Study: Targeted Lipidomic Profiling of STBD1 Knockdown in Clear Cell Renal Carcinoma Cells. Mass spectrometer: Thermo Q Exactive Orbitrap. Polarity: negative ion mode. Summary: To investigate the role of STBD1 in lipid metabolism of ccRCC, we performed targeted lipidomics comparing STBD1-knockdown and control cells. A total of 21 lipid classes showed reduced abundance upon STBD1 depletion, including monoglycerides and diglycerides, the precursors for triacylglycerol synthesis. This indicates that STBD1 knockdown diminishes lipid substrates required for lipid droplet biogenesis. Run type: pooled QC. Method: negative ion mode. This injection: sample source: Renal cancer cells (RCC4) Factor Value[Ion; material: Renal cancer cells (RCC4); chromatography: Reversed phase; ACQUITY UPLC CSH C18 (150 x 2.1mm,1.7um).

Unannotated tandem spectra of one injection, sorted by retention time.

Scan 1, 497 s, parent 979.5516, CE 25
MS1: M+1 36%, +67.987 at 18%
152.995 = 0.10
222.119 = 0.05
223.001 = 0.06
241.012 = 0.25
283.264 = 0.16
317.206 = 0.05
329.249 = 0.20
419.257 = 0.09
576.310 = 0.05
581.303 = 0.11
733.392 = 0.06
802.622 = 0.05
911.566 = 1.00

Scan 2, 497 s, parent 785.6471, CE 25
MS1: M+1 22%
78.957 = 0.08
168.043 = 0.14
261.866 = 0.07
519.449 = 0.06
723.622 = 0.09
724.627 = 0.08
725.510 = 0.09
725.628 = 1.00

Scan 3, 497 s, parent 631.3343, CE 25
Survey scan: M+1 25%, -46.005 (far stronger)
75.231 = 0.66
81.707 = 0.62
88.284 = 0.66
97.477 = 1.00
136.042 = 0.56
159.084 = 0.71
400.557 = 0.59

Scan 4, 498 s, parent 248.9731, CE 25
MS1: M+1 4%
112.984 = 0.01
248.973 = 1.00

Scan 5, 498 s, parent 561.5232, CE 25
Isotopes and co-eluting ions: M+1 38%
94.787 = 0.20
97.475 = 0.29
97.481 = 0.49
108.074 = 0.19
129.790 = 0.19
251.226 = 0.18
515.521 = 1.00

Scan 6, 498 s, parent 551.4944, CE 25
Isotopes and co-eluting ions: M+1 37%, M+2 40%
94.903 = 0.96
130.830 = 1.00
272.774 = 0.95
327.372 = 0.99
330.298 = 0.83

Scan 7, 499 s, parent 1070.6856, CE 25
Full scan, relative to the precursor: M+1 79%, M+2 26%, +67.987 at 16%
89.023 = 0.41
101.023 = 0.56
103.126 = 0.20
112.984 = 0.21
143.034 = 0.32
161.045 = 0.46
179.056 = 0.63
201.085 = 0.18
221.065 = 0.22
700.581 = 0.31
920.424 = 0.24
987.508 = 0.21
1024.680 = 1.00

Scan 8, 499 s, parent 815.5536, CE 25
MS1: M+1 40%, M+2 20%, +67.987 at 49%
112.984 = 1.00
127.167 = 0.05
195.851 = 0.05
230.253 = 0.05
279.235 = 0.07
280.239 = 0.06
353.415 = 0.06
354.933 = 0.06
442.894 = 0.07
516.221 = 0.06
685.177 = 0.06
687.547 = 0.10
755.537 = 0.12

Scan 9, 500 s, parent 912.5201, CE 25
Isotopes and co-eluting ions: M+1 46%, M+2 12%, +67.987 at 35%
112.984 = 1.00
152.995 = 0.03
174.955 = 0.05
180.972 = 0.06
223.001 = 0.02
241.012 = 0.11
283.264 = 0.06
284.268 = 0.04
329.249 = 0.05
330.252 = 0.03
419.255 = 0.02
420.257 = 0.03
581.308 = 0.02
582.312 = 0.02

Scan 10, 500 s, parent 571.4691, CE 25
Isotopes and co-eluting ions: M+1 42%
97.476 = 1.00
97.483 = 0.58
161.972 = 0.25
188.429 = 0.21
273.252 = 0.23

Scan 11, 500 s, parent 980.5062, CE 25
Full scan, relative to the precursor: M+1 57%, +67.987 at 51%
81.053 = 0.04
101.091 = 0.03
112.984 = 1.00
174.955 = 0.07
180.973 = 0.09
310.345 = 0.04
345.071 = 0.04
455.806 = 0.05
801.737 = 0.04
912.573 = 0.06
977.092 = 0.04

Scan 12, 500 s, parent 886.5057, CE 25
77.051 = 0.11
91.032 = 0.10
112.984 = 1.00
152.995 = 0.29
223.000 = 0.14
241.012 = 0.93
242.015 = 0.12
283.265 = 0.68
284.267 = 0.30
303.234 = 0.63
304.237 = 0.48
411.169 = 0.10
419.255 = 0.31
420.261 = 0.30
575.552 = 0.14
575.638 = 0.25
581.306 = 0.16
582.312 = 0.27

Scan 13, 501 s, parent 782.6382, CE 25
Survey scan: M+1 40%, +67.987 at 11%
78.958 = 0.05
168.042 = 0.18
722.617 = 1.00

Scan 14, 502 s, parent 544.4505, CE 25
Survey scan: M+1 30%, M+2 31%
90.551 = 0.22
97.480 = 1.00
104.310 = 0.21
176.004 = 0.19
181.319 = 0.24
361.107 = 0.22
455.471 = 0.21

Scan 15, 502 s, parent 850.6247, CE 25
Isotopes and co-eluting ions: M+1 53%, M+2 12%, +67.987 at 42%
112.984 = 1.00
152.994 = 0.07
255.233 = 0.11
327.233 = 0.12
391.222 = 0.05
448.526 = 0.04
518.248 = 0.04
695.473 = 0.04
722.617 = 0.09
782.496 = 0.22
790.535 = 0.05

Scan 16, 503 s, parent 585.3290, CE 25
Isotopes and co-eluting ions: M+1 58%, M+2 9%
159.084 = 1.00
169.940 = 0.11
442.778 = 0.12
456.283 = 0.12
467.042 = 0.12
550.930 = 0.11

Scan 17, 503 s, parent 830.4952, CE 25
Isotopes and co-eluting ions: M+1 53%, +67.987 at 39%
230.181 = 0.18
255.233 = 0.67
283.244 = 0.25
327.234 = 1.00
452.284 = 0.19
459.045 = 0.20
702.457 = 0.16
762.508 = 0.66

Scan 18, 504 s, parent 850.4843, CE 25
105.891 = 0.06
112.984 = 1.00
128.939 = 0.07
204.085 = 0.06
226.814 = 0.07
242.181 = 0.06
255.233 = 0.23
301.217 = 0.06
323.697 = 0.05
327.234 = 0.12
351.232 = 0.06
520.239 = 0.07
575.522 = 0.11
575.606 = 0.14
722.620 = 0.07
775.406 = 0.07
782.497 = 0.23

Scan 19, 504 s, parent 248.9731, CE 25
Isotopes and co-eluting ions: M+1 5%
248.920 = 0.01
248.931 = 0.01
248.973 = 1.00
249.016 = 0.01
249.026 = 0.01

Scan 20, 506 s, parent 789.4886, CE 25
78.957 = 0.07
140.011 = 0.16
196.038 = 0.13
257.228 = 0.16
258.232 = 0.10
281.249 = 1.00
282.252 = 0.72
283.243 = 0.35
284.246 = 0.37
301.217 = 0.76
302.220 = 0.66
327.233 = 0.77
328.237 = 0.82
436.284 = 0.15
437.287 = 0.13
478.294 = 0.13
479.297 = 0.14
721.502 = 0.66

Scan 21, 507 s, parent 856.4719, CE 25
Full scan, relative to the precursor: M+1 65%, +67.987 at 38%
80.057 = 0.05
112.984 = 0.12
140.010 = 0.04
196.200 = 0.04
257.228 = 0.18
281.249 = 0.44
283.243 = 0.22
301.218 = 1.00
310.225 = 0.04
327.233 = 0.47
418.270 = 0.05
436.284 = 0.18
495.122 = 0.04
509.490 = 0.04
715.653 = 0.04
720.497 = 0.78
744.529 = 0.04
788.514 = 0.26

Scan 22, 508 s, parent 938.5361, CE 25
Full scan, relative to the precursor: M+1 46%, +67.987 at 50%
112.984 = 1.00
180.973 = 0.09
238.066 = 0.04
706.465 = 0.04

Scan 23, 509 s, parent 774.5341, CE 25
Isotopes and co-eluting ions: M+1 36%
75.007 = 0.36
76.942 = 0.12
78.957 = 0.17
152.995 = 0.13
170.112 = 0.12
255.235 = 0.26
281.248 = 1.00
282.252 = 0.83
290.270 = 0.11
348.872 = 0.14
391.224 = 0.14
494.328 = 0.12
511.394 = 0.12
564.130 = 0.15
673.485 = 0.27
687.833 = 0.16
714.561 = 0.24
774.536 = 0.52

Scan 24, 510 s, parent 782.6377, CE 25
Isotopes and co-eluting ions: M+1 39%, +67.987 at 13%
78.957 = 0.05
80.915 = 0.07
83.024 = 0.16
168.042 = 0.14
722.617 = 1.00

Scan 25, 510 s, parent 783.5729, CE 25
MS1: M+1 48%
83.023 = 0.15
84.008 = 0.42
86.887 = 0.04
89.023 = 0.12
101.023 = 0.12
113.023 = 0.09
119.034 = 0.11
133.925 = 0.04
168.043 = 0.16
168.890 = 0.04
536.506 = 0.28
698.560 = 0.30
723.621 = 1.00

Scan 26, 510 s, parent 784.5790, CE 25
84.007 = 0.61
85.002 = 0.53
89.022 = 0.36
96.040 = 0.19
101.023 = 0.26
168.043 = 0.32
231.124 = 0.18
339.732 = 0.19
536.505 = 0.34
537.506 = 0.55
575.593 = 0.29
575.668 = 0.25
699.563 = 0.58
724.628 = 1.00

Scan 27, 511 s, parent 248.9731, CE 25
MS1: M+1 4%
112.984 = 0.01
248.973 = 1.00

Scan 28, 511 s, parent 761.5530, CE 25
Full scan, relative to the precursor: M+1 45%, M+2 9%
78.957 = 0.21
94.103 = 0.13
152.995 = 0.71
253.217 = 0.26
255.232 = 0.39
256.236 = 0.15
281.247 = 0.21
283.264 = 0.45
284.268 = 0.37
389.210 = 0.14
391.227 = 0.17
419.256 = 0.35
420.260 = 0.27
437.268 = 0.13
674.483 = 1.00
701.559 = 0.30

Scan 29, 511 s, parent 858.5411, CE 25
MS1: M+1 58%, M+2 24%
99.924 = 0.03
100.932 = 0.33
115.919 = 1.00
152.995 = 0.02
158.975 = 0.90

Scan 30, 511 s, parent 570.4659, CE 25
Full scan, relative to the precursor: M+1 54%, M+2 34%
99.006 = 0.83
189.056 = 0.82
243.926 = 0.94
297.120 = 0.92
373.742 = 1.00
485.829 = 0.91

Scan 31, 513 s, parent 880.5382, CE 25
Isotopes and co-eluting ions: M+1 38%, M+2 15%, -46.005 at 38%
108.889 = 0.05
112.984 = 1.00
174.956 = 0.27
180.972 = 0.10
202.924 = 0.05
281.248 = 0.26
282.252 = 0.14
329.248 = 0.12
330.251 = 0.08
820.579 = 0.12

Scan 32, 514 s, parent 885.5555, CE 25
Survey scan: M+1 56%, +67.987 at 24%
112.984 = 1.00
180.973 = 0.08
241.012 = 0.02
248.948 = 0.02
261.173 = 0.02
269.140 = 0.02
283.264 = 0.04
417.367 = 0.02
526.816 = 0.02
530.060 = 0.02
542.538 = 0.02
689.563 = 0.14
885.543 = 0.08

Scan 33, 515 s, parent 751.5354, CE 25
78.957 = 0.06
168.042 = 0.13
169.046 = 0.04
227.201 = 0.07
228.204 = 0.03
255.233 = 0.07
256.236 = 0.06
575.523 = 0.02
575.602 = 0.02
689.561 = 0.04
690.564 = 0.11
691.568 = 1.00

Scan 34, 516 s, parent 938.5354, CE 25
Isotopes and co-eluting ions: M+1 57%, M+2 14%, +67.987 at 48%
112.984 = 1.00
180.972 = 0.07

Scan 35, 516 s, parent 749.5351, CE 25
78.957 = 0.04
168.042 = 0.16
255.233 = 0.06
283.264 = 0.06
689.560 = 1.00
749.532 = 0.03

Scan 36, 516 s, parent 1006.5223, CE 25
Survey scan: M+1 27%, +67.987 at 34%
80.889 = 0.04
112.984 = 1.00
122.114 = 0.04
180.973 = 0.10
237.202 = 0.04
248.960 = 0.07
401.307 = 0.04
601.908 = 0.04

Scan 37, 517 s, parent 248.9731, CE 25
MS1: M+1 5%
112.984 = 0.01
248.973 = 1.00

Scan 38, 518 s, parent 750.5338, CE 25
78.957 = 0.04
168.042 = 0.15
227.201 = 0.10
255.233 = 0.14
256.237 = 0.03
283.264 = 0.05
284.269 = 0.03
689.558 = 0.05
690.566 = 1.00
750.540 = 0.04

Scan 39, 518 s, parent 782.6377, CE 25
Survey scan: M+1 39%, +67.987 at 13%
78.957 = 0.06
109.982 = 0.04
116.122 = 0.04
152.996 = 0.05
168.043 = 0.17
253.217 = 0.12
281.248 = 0.08
349.404 = 0.04
411.939 = 0.04
544.254 = 0.04
637.770 = 0.05
714.492 = 0.04
722.617 = 1.00

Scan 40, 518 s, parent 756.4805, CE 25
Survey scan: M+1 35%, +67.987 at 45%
79.886 = 0.09
227.201 = 0.25
253.217 = 1.00
255.233 = 0.31
281.248 = 0.37
452.278 = 0.08
688.493 = 0.42
707.797 = 0.09

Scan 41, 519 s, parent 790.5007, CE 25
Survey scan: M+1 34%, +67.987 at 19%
98.936 = 0.08
176.163 = 0.09
221.210 = 0.10
241.217 = 0.38
251.276 = 0.09
253.217 = 0.29
257.228 = 0.17
281.249 = 0.25
299.745 = 0.08
300.757 = 0.08
301.217 = 1.00
357.281 = 0.10
438.300 = 0.17
722.516 = 0.47
730.533 = 0.37
754.515 = 0.09

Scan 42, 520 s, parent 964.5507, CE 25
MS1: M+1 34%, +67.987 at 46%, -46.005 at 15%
90.006 = 0.04
108.889 = 0.04
112.984 = 1.00
199.966 = 0.04

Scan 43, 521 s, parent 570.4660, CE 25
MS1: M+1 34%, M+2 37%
93.217 = 0.14
97.480 = 1.00
125.863 = 0.15
137.726 = 0.14
140.299 = 0.14
229.826 = 0.22
335.360 = 0.15
357.502 = 0.15

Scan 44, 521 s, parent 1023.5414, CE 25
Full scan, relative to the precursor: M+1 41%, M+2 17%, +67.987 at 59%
80.069 = 0.07
84.062 = 0.08
102.955 = 0.13
136.919 = 0.07
137.839 = 0.08
241.012 = 0.15
283.264 = 0.25
305.249 = 0.10
419.258 = 0.13
581.303 = 0.16
887.565 = 1.00

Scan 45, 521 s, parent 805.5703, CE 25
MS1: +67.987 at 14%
77.013 = 0.29
152.810 = 0.33
230.021 = 0.34
253.218 = 0.40
255.231 = 0.46
256.237 = 0.61
279.233 = 0.63
280.236 = 1.00
281.242 = 0.68
406.731 = 0.31
609.482 = 0.35
745.544 = 1.00
780.647 = 0.32

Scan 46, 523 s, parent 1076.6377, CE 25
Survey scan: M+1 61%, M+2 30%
112.984 = 0.16
152.995 = 0.17
281.249 = 1.00
417.242 = 0.53
998.660 = 0.84
1000.075 = 0.14

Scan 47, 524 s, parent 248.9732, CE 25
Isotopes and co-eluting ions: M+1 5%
112.984 = 0.01
248.973 = 1.00

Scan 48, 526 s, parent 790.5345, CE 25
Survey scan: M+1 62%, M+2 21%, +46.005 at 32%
140.010 = 0.04
196.037 = 0.02
227.201 = 0.04
241.216 = 0.11
253.217 = 0.11
269.248 = 0.06
281.249 = 0.62
281.280 = 0.02
285.259 = 0.07
301.218 = 0.03
329.208 = 0.04
329.249 = 1.00
478.294 = 0.08
730.540 = 0.13
790.542 = 0.22

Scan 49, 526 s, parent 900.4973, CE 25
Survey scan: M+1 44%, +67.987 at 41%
77.870 = 0.04
108.849 = 0.03
112.984 = 0.27
112.991 = 0.05
116.926 = 0.04
122.109 = 0.04
199.889 = 0.04
255.233 = 0.05
281.249 = 0.42
303.233 = 1.00
329.248 = 0.04
373.277 = 0.04
478.294 = 0.11
764.524 = 0.62
824.742 = 0.04
832.505 = 0.05

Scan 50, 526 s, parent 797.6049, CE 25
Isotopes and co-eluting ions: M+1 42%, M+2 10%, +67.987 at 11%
241.217 = 0.52
288.293 = 1.00
466.294 = 0.05
737.583 = 0.31

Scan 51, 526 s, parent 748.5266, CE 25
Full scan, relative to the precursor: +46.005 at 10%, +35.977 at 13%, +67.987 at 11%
168.043 = 0.16
184.829 = 0.10
187.167 = 0.10
223.818 = 0.11
257.228 = 0.20
301.217 = 1.00
373.103 = 0.11
688.551 = 0.76
748.526 = 0.48

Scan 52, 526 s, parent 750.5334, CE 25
123.952 = 0.04
149.127 = 0.04
153.153 = 0.05
168.042 = 0.16
227.201 = 0.44
255.233 = 0.45
256.236 = 0.08
283.265 = 0.11
284.267 = 0.13
557.060 = 0.05
575.553 = 0.13
575.637 = 0.08
690.570 = 1.00
750.536 = 0.17

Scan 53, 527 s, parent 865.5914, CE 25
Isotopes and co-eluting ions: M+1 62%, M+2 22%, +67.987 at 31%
112.984 = 1.00

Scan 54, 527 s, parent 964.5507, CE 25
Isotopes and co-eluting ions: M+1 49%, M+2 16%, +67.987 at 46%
112.984 = 1.00
180.973 = 0.08
214.867 = 0.05
223.821 = 0.04
406.323 = 0.05
514.130 = 0.06
579.680 = 0.06

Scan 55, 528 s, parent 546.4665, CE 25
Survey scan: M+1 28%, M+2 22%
82.021 = 0.76
230.291 = 1.00
314.065 = 0.87
433.388 = 0.90

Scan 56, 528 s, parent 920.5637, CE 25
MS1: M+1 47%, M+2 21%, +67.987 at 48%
112.984 = 1.00
230.286 = 0.07
690.237 = 0.06
808.380 = 0.06

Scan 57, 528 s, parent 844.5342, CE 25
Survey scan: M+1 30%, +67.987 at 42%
77.924 = 0.12
89.028 = 0.14
101.023 = 0.11
112.984 = 1.00
131.101 = 0.12
167.844 = 0.10
240.725 = 0.11
445.276 = 0.14

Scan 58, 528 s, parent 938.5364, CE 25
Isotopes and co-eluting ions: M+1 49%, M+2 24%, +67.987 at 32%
85.877 = 0.09
112.984 = 1.00
177.194 = 0.08
179.873 = 0.07
508.229 = 0.09
575.552 = 0.11
632.697 = 0.10
901.782 = 0.09

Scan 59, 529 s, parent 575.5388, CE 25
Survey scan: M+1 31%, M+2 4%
222.748 = 0.04
240.233 = 0.09
244.265 = 0.07
266.249 = 0.16
281.702 = 0.05
282.244 = 0.10
311.947 = 0.05
481.509 = 0.10
497.511 = 0.06
499.522 = 0.07
525.897 = 0.04
529.533 = 1.00
541.504 = 0.05

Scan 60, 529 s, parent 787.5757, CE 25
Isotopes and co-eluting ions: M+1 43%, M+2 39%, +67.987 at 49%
78.957 = 0.05
81.955 = 0.03
152.995 = 0.10
224.068 = 0.03
241.217 = 0.38
279.233 = 0.03
281.249 = 0.06
282.252 = 0.06
283.263 = 0.04
284.267 = 0.04
288.293 = 1.00
417.244 = 0.03
418.245 = 0.03
419.256 = 0.05
420.263 = 0.04
466.295 = 0.06
700.497 = 0.12
737.583 = 0.44
